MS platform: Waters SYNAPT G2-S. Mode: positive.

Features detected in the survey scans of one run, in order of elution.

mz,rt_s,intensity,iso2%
434.098,1159,3.7e2,-
565.337,1159,3.6e2,-
212.238,1159,3.5e2,-
283.049,1159,3.3e2,-
487.829,1159,4.3e2,-
488.353,1159,3.3e2,-
551.893,1159,3.4e2,-
562.314,1159,3.0e2,-
434.244,1160,6.0e2,-
544.383,1160,3.8e2,-
564.341,1160,5.4e2,-
453.424,1160,3.8e2,-
507.323,1161,4.8e2,-
452.822,1161,4.5e2,-
502.375,1161,4.0e2,-
484.828,1161,3.7e2,-
353.059,1161,3.7e2,-
559.387,1161,5.5e2,-
357.074,1161,3.9e2,-
404.809,1161,3.7e2,-
633.389,1162,5.8e2,-
451.325,1162,4.7e2,-
544.845,1162,3.0e2,-
645.535,1162,4.3e2,-
373.101,1162,3.0e2,-
411.291,1162,3.5e2,-
397.803,1162,3.0e2,-
545.345,1162,5.8e2,-
474.326,1162,5.1e2,-
407.222,1162,4.8e2,-
372.108,1162,3.4e2,-
297.047,1162,4.4e2,-
347.272,1162,3.8e2,-
345.282,1162,3.4e2,-
481.323,1162,3.0e2,-
467.318,1163,3.3e2,-
488.358,1163,3.3e2,-
434.232,1163,4.0e2,-
415.036,1163,4.8e2,-
397.303,1163,4.1e2,-
209.012,1163,3.5e2,-
519.321,1165,5.1e2,-
645.536,1165,3.8e2,-
411.293,1165,3.0e2,-
310.329,1166,4.0e2,-
469.125,1166,3.4e2,-
395.100,1166,5.8e2,-
353.356,1166,5.1e2,-
373.253,1166,3.5e2,-
484.318,1166,3.2e2,-
563.428,1166,3.2e2,-
221.030,1166,3.1e2,-
372.105,1166,3.3e2,-
310.332,1166,3.0e2,-
445.120,1166,3.5e2,-
504.322,1166,3.2e2,-
410.791,1167,4.4e2,-
620.439,1167,3.1e2,-
479.263,1167,3.0e2,-
434.248,1167,4.5e2,-
341.272,1167,5.2e2,-
373.257,1167,5.9e2,-
363.287,1167,4.6e2,-
388.256,1167,3.4e2,-
297.086,1167,3.4e2,-
563.348,1168,5.8e2,-
373.099,1168,3.1e2,-
454.437,1168,6.0e2,-
395.100,1168,4.4e2,-
397.299,1169,4.5e2,-
484.834,1169,3.6e2,-
551.889,1169,4.2e2,-
537.379,1169,3.8e2,-
559.886,1169,3.1e2,-
564.346,1169,3.4e2,-
441.320,1169,3.3e2,-
463.250,1170,4.5e2,-
434.248,1170,5.4e2,-
529.380,1170,3.1e2,-
549.332,1170,5.0e2,-
451.820,1170,5.0e2,-
490.404,1170,3.2e2,-
488.355,1171,4.6e2,-
388.253,1171,4.4e2,-
382.291,1171,3.9e2,-
415.038,1171,3.6e2,-
474.328,1172,4.1e2,-
466.322,1172,3.3e2,-
559.385,1172,5.0e2,-
453.425,1172,4.7e2,-
427.073,1172,3.1e2,-
519.317,1172,5.1e2,-
395.103,1172,4.6e2,-
433.255,1172,5.7e2,-
337.356,1172,3.9e2,-
499.293,1172,3.1e2,-
507.324,1173,4.7e2,-
645.530,1173,4.2e2,-
256.301,1173,3.7e2,-
474.317,1173,4.9e2,-
